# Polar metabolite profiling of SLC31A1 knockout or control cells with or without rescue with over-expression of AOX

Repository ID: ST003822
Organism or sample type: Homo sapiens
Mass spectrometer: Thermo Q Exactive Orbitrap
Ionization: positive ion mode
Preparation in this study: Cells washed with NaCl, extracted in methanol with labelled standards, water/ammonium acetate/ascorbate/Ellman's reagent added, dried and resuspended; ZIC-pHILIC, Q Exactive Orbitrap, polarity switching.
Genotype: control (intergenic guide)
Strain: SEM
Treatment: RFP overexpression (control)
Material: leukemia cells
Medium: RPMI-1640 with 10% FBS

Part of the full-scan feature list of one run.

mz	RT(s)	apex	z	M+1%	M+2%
89.996	259	4.9e5	-	-	-
148.060	268	1.6e6	1	7	-
120.081	268	5.3e5	-	-	-
89.997	277	5.9e5	-	-	-
166.086	281	5.2e6	1	11	-
176.114	283	6.9e6	-	-	-
129.105	283	3.8e6	-	-	-
120.081	283	2.0e6	1	7	-
175.110	283	5.8e5	-	-	-
201.087	283	5.2e5	-	-	-
88.076	284	5.7e5	1	6	-
202.071	289	8.2e5	1	9	-
130.159	295	3.9e5	1	14	-
414.005	299	5.4e7	1	17	8
220.118	299	3.1e6	1	9	-
173.092	299	1.8e6	1	8	-
378.968	299	7.4e5	1	15	-
809.973	301	1.4e7	1	36	24
89.997	301	6.7e5	-	-	-
129.105	305	1.3e6	-	-	-
148.060	307	1.1e6	-	-	-
148.060	311	1.2e6	-	-	-
415.097	314	1.3e6	1	16	4
353.116	314	8.7e5	1	18	4
431.092	317	4.2e5	-	-	-
301.048	318	2.1e6	1	12	5
192.087	318	1.7e6	1	7	-
102.055	320	4.6e5	-	-	-
120.066	326	3.9e6	-	-	-
166.098	326	4.2e5	-	-	-
204.123	327	1.9e6	-	-	-
263.076	330	1.9e6	1	12	2
245.065	330	8.8e5	1	11	-
86.096	338	3.1e6	-	-	-
231.097	338	1.3e6	1	11	-
102.055	341	1.0e7	-	-	-
118.086	342	1.9e7	1	6	-
132.102	342	1.6e7	1	7	1
86.096	342	4.0e6	1	6	-
92.110	342	1.6e6	-	-	-
139.119	345	9.0e6	-	-	-
133.105	349	1.0e6	-	-	-
185.092	352	4.7e6	1	9	1
90.055	352	4.3e5	-	-	-
130.159	352	3.8e5	1	10	-
102.055	355	2.4e7	1	5	-
120.066	355	2.0e7	-	-	-
138.076	355	6.3e5	-	-	-
72.044	355	4.1e5	-	-	-
203.103	360	6.4e6	1	9	24
83.060	360	1.3e6	-	-	-
516.037	360	6.3e5	1	22	7
102.055	363	2.4e7	-	-	-
188.071	363	2.2e6	1	12	-
121.069	363	8.9e5	1	16	-
84.044	363	6.7e5	1	5	-
138.049	364	2.8e6	-	-	-
125.071	364	3.7e5	-	-	-
156.072	366	8.5e6	-	-	-
150.058	366	4.5e6	1	6	6
133.032	366	1.9e6	1	6	4
143.082	366	1.4e6	-	-	-
548.011	366	9.9e5	1	21	12
86.096	366	9.2e5	-	-	-
119.082	366	8.5e5	-	-	-
155.069	367	4.2e5	-	-	-
450.932	367	3.9e5	1	18	-
158.068	367	3.7e5	-	-	-
184.108	372	3.8e5	-	-	-
141.066	373	7.9e5	1	10	-
159.076	375	6.3e5	1	7	-
351.009	388	5.3e5	-	-	-
168.011	388	3.9e5	-	-	-
102.128	388	3.7e5	-	-	-
134.081	394	1.3e6	1	5	-
418.960	400	1.3e6	1	15	8
814.929	401	1.4e6	1	35	22
158.154	401	8.1e5	1	9	-
203.139	404	3.7e5	1	10	-
273.072	406	6.8e5	-	-	-
245.077	406	5.8e5	1	10	-
257.077	407	4.5e6	1	10	2
139.050	407	1.3e6	1	6	-
157.061	407	8.4e5	1	7	-
276.071	407	4.9e5	1	13	-
130.050	409	3.8e5	-	-	-
222.097	410	9.3e6	1	9	1
303.082	410	1.2e6	1	14	16
387.102	410	5.8e5	1	21	-
320.077	412	4.3e5	1	17	-
118.086	413	4.0e6	1	5	-
124.100	413	3.0e6	-	-	-
77.091	413	7.6e5	-	-	-
72.081	413	5.5e5	-	-	-
275.087	415	3.8e6	1	10	-
390.119	416	4.0e5	1	17	-
202.071	418	1.3e6	-	-	-
116.066	418	4.4e5	-	-	-
88.112	419	8.5e5	-	-	-
116.074	419	6.4e5	-	-	-
124.087	419	4.3e5	-	-	-
184.060	421	7.7e5	1	10	-
322.076	421	5.4e5	-	-	-
156.102	421	4.7e5	-	-	-
116.071	424	9.1e7	1	6	-
122.084	424	1.3e7	-	-	-
378.138	424	7.5e6	1	17	3
70.065	424	2.3e6	1	6	-
384.152	424	9.1e5	1	10	-
115.039	424	5.3e5	-	-	-
185.092	425	6.8e6	1	9	-
221.113	425	2.4e6	1	7	-
234.097	425	6.9e5	-	-	-
75.076	425	6.0e5	-	-	-
293.098	425	4.6e5	-	-	-
121.081	425	4.5e5	-	-	-
263.076	427	3.2e7	1	12	2
245.065	427	9.9e6	1	11	1
285.058	430	1.4e6	1	13	-
136.076	430	1.4e6	-	-	-
115.039	430	7.1e5	-	-	-
321.128	431	4.3e5	-	-	-
227.055	433	5.9e5	-	-	-
197.045	433	5.0e5	1	9	-
123.044	434	6.0e5	1	11	-
230.186	434	3.8e5	-	-	-
192.109	436	8.1e6	-	-	-
182.081	436	7.0e6	1	11	-
136.076	436	2.2e6	1	9	-
174.085	436	1.9e6	-	-	-
145.100	436	1.8e6	-	-	-
165.055	436	1.8e6	1	10	-
382.133	436	8.9e5	1	15	-
130.068	436	7.5e5	-	-	-
454.176	436	6.9e5	1	15	-
444.149	436	6.8e5	1	19	-
191.106	436	4.9e5	-	-	-
127.076	436	4.5e5	-	-	-
256.093	439	4.3e6	1	11	1
262.092	439	1.9e6	1	14	-
212.103	439	4.5e5	1	10	-
190.035	439	3.8e5	-	-	-
171.077	440	9.5e5	1	7	-
189.087	442	1.8e6	1	7	-
225.072	442	4.5e5	-	-	-
170.093	443	1.3e6	-	-	-
206.102	446	4.9e5	1	10	-
230.027	449	5.4e5	1	8	-
280.102	451	6.0e5	1	13	-
162.113	455	5.5e6	1	8	-
274.103	457	1.8e6	1	12	-
156.029	457	4.4e5	-	-	-
146.118	460	1.8e6	1	7	-
248.076	460	5.1e5	-	-	-
329.061	461	5.3e5	1	12	-
203.066	470	6.0e6	1	7	1
185.056	470	2.1e6	1	7	-
276.071	470	1.4e6	-	-	-
175.108	470	1.3e6	1	6	-
104.071	470	9.7e5	-	-	-
252.108	470	7.8e5	-	-	-
137.035	470	7.6e5	1	6	-
166.053	472	4.4e6	1	5	6
167.045	472	9.9e5	-	-	-
243.047	472	5.8e5	-	-	-
214.071	473	1.7e6	1	9	-
198.089	473	6.7e5	-	-	-
294.082	475	1.8e6	1	11	-
172.067	475	5.3e5	-	-	-
247.092	476	1.2e6	1	11	-
298.093	476	4.1e5	-	-	-
323.011	478	6.2e5	1	10	12
472.109	478	5.6e5	1	22	-
303.049	478	4.6e5	-	-	-
438.099	479	9.3e5	1	15	8
192.043	479	6.1e5	-	-	-
247.058	481	3.4e6	1	7	3
711.065	481	1.7e6	1	7	-
217.082	481	8.8e5	1	8	-
338.049	481	5.6e5	-	-	-
340.046	481	4.6e5	-	-	-
192.050	482	6.8e7	1	7	1
212.095	482	2.8e6	1	8	5
713.062	482	2.2e6	1	6	73
202.035	482	1.4e6	1	8	-
397.072	482	9.8e5	1	19	-
717.056	482	9.8e5	-	-	-
357.081	482	9.7e5	1	17	-
204.087	482	9.0e5	1	9	-
709.067	482	8.2e5	-	-	-
220.082	482	7.8e5	1	10	-
269.040	482	6.9e5	-	-	-
84.044	482	5.2e5	-	-	-
244.081	482	4.5e5	-	-	-
392.118	482	4.4e5	1	14	-
719.053	482	4.2e5	-	-	-
164.055	482	3.9e5	-	-	-
236.076	484	1.7e6	1	11	5
232.081	484	1.5e6	1	12	-
174.040	484	1.1e6	1	7	-
191.067	484	6.1e5	1	15	-
130.050	484	6.0e5	-	-	-
155.045	484	4.2e5	-	-	-
210.061	484	4.0e5	-	-	-
250.092	485	6.1e6	1	10	2
171.113	485	6.7e5	-	-	-
235.092	485	6.4e5	-	-	-
166.071	485	5.8e5	-	-	-
173.056	485	5.0e5	-	-	-
293.098	487	7.6e6	1	12	2
319.076	488	1.0e6	1	12	-
277.102	494	5.7e5	1	12	-
165.087	496	2.9e6	1	5	-
291.068	496	4.8e5	1	10	-
219.098	497	2.7e6	1	9	-
265.103	499	7.8e5	1	10	-
201.087	499	4.3e5	-	-	-
203.066	500	4.3e6	1	7	-
375.091	503	8.1e5	-	-	-
415.083	503	7.6e5	1	18	-
233.077	505	2.3e6	1	8	-
215.066	505	5.3e5	-	-	-
120.066	506	1.0e7	1	5	1
74.060	506	9.0e5	-	-	-
125.076	508	3.0e6	-	-	-
192.087	508	1.4e6	1	9	-
107.065	508	3.7e5	-	-	-
86.060	511	1.6e6	1	5	-
132.066	512	7.5e7	1	0	1
133.069	512	4.7e6	1	3	-
114.055	512	4.4e5	-	-	-
165.088	514	8.3e6	-	-	-
156.077	514	6.7e6	1	7	-
118.079	514	9.9e5	-	-	-
355.067	514	6.1e5	1	15	-
441.162	515	1.6e7	1	20	3
132.076	515	1.3e7	1	5	1
135.096	515	4.5e5	-	-	-
164.085	515	3.7e5	-	-	-
280.091	517	6.0e5	-	-	-
124.999	517	4.8e5	-	-	-
247.092	518	8.7e5	1	13	-
666.129	518	6.8e5	1	25	-
258.110	520	9.6e7	1	9	1
184.073	520	8.2e5	-	-	-
129.066	520	4.9e5	-	-	-
430.107	520	4.2e5	1	21	-
90.055	521	4.8e6	1	3	-
94.062	522	1.3e6	-	-	-
258.098	522	5.3e5	-	-	-
368.098	522	3.9e5	-	-	-
120.066	524	4.3e6	-	-	-
345.055	524	7.5e5	1	14	-
319.063	524	3.7e5	-	-	-
126.022	525	1.7e7	1	2	5
293.098	525	4.7e6	-	-	-
334.089	525	3.0e6	1	11	75
251.036	525	9.4e5	-	-	-
323.094	525	7.4e5	-	-	-
168.011	525	6.5e5	-	-	-
322.076	525	5.2e5	-	-	-
275.076	525	4.3e5	-	-	-
167.048	527	7.6e5	-	-	-
210.061	527	7.2e5	-	-	-
351.009	527	6.2e5	1	23	-
486.071	527	4.0e5	1	18	-
368.081	528	6.2e5	-	-	-
129.018	528	5.3e5	-	-	-
204.044	528	4.5e5	-	-	-
333.085	530	2.4e7	-	-	-
266.087	530	5.4e6	1	10	2
361.056	530	5.1e6	1	14	3
177.039	530	4.2e6	1	7	-
378.082	530	2.1e6	1	20	6
360.060	530	1.3e6	-	-	-
194.066	530	1.0e6	1	7	-
335.081	530	9.9e5	-	-	-
174.040	530	9.2e5	-	-	-
141.018	530	6.8e5	-	-	-
236.076	530	6.8e5	-	-	-
278.086	530	6.4e5	1	12	-
166.071	530	6.4e5	-	-	-
294.101	530	5.0e5	-	-	-
206.066	530	4.0e5	-	-	-
199.021	530	3.7e5	-	-	-
110.027	531	2.1e6	-	-	-
131.054	531	1.8e6	-	-	-
426.047	531	4.2e5	-	-	-
248.076	531	4.0e5	-	-	-
348.069	533	3.9e7	1	11	2
170.058	533	1.9e7	1	4	-
136.062	533	2.4e6	1	5	-
233.077	533	2.1e6	1	9	-
383.038	533	2.0e6	1	15	5
232.081	533	1.2e6	1	8	15
276.071	533	6.4e5	-	-	-
377.086	533	5.0e5	-	-	-
291.082	533	3.7e5	-	-	-
209.077	534	6.5e5	-	-	-
382.041	534	5.1e5	-	-	-
532.088	534	4.1e5	-	-	-
101.071	536	1.8e6	1	5	-
130.044	536	8.5e5	-	-	-
146.092	536	4.7e5	-	-	-
130.042	536	4.0e5	-	-	-
433.093	537	6.1e5	-	-	-
130.050	539	1.7e8	1	6	1
147.076	539	1.3e8	1	6	1
171.076	539	1.0e7	1	8	-
84.044	539	7.3e6	1	4	-
104.107	539	5.2e6	1	6	-
148.073	539	1.0e6	-	-	-
131.047	539	5.7e5	-	-	-
363.091	539	4.0e5	-	-	-
342.102	540	7.5e5	1	16	-
664.114	542	5.0e6	1	28	7
130.045	542	1.1e6	-	-	-
144.982	542	3.8e5	-	-	-
133.061	543	4.3e7	1	5	1
393.102	543	3.9e6	1	15	3
493.110	543	8.7e5	1	18	-
263.087	545	3.0e6	1	9	-
87.055	545	2.6e6	-	-	-
116.034	545	1.4e6	-	-	-
525.156	545	5.9e5	1	22	-
74.023	545	4.0e5	-	-	-
134.058	545	3.9e5	-	-	-
415.083	546	6.0e5	-	-	-
543.167	546	3.8e5	-	-	-
245.076	546	3.8e5	-	-	-
347.071	548	5.7e6	-	-	-
249.108	548	3.9e6	1	11	-
257.077	548	2.8e6	1	11	-
191.066	548	1.9e6	1	6	-
90.055	549	1.6e6	-	-	-
329.061	549	1.1e6	1	14	-
239.066	549	7.6e5	1	12	-
303.081	549	3.7e5	-	-	-
104.071	551	2.9e6	1	7	-
294.082	552	2.8e6	1	11	2
106.050	552	4.9e5	-	-	-
268.102	552	4.8e5	-	-	-
104.071	555	4.1e6	1	5	-
86.060	555	7.2e5	-	-	-
87.044	555	6.8e5	-	-	-
302.097	555	5.4e5	1	19	-
118.086	557	8.6e5	1	6	-
154.074	558	2.0e6	-	-	-
106.050	560	1.9e6	1	4	-
162.076	560	6.8e5	-	-	-
76.039	560	5.2e5	-	-	-
540.156	560	4.5e5	1	28	-
74.096	561	8.8e5	-	-	-
558.163	561	6.7e5	1	19	-
148.065	561	6.4e5	-	-	-
508.109	561	5.8e5	1	23	-
355.067	561	5.8e5	1	12	-
148.108	561	4.6e5	-	-	-
252.108	561	4.5e5	-	-	-
148.068	561	3.9e5	-	-	-
136.064	562	8.6e5	-	-	-
148.060	564	1.5e8	1	6	1
84.044	564	9.8e6	1	5	-
149.064	564	9.4e6	1	2	2
102.055	564	7.1e6	1	5	-
154.074	564	3.0e6	-	-	-
83.060	564	1.1e6	1	5	-
131.034	564	7.8e5	-	-	-
584.144	565	2.2e6	1	22	7
216.063	565	1.9e6	-	-	-
459.074	565	7.2e5	1	16	-
419.081	567	1.8e6	1	18	-
437.091	568	7.8e5	1	24	-
454.118	568	7.6e5	1	27	-
149.064	570	4.0e6	-	-	-
427.104	570	4.0e5	-	-	-
389.120	570	3.8e5	-	-	-
367.138	571	2.5e7	1	10	2
184.066	571	3.2e6	-	-	-
339.107	571	1.3e6	1	11	-
184.005	571	9.2e5	-	-	-
184.060	571	5.9e5	-	-	-
242.126	571	3.9e5	-	-	-
166.026	571	3.9e5	-	-	-
206.055	573	2.0e6	-	-	-
156.042	573	8.0e5	-	-	-
184.073	574	4.6e8	1	5	1
125.000	574	3.3e6	1	4	-
398.080	574	6.5e5	1	17	-
86.096	574	5.5e5	-	-	-
505.069	576	2.9e7	1	18	6
262.050	576	5.4e6	1	5	4
688.129	576	4.0e6	1	27	12
399.143	576	2.6e6	1	17	6
185.071	576	1.6e6	-	-	-
134.045	576	1.3e6	-	-	-
98.984	576	9.0e5	-	-	-
176.103	576	8.6e5	-	-	-
159.076	576	7.9e5	-	-	-
710.112	576	6.7e5	1	20	-
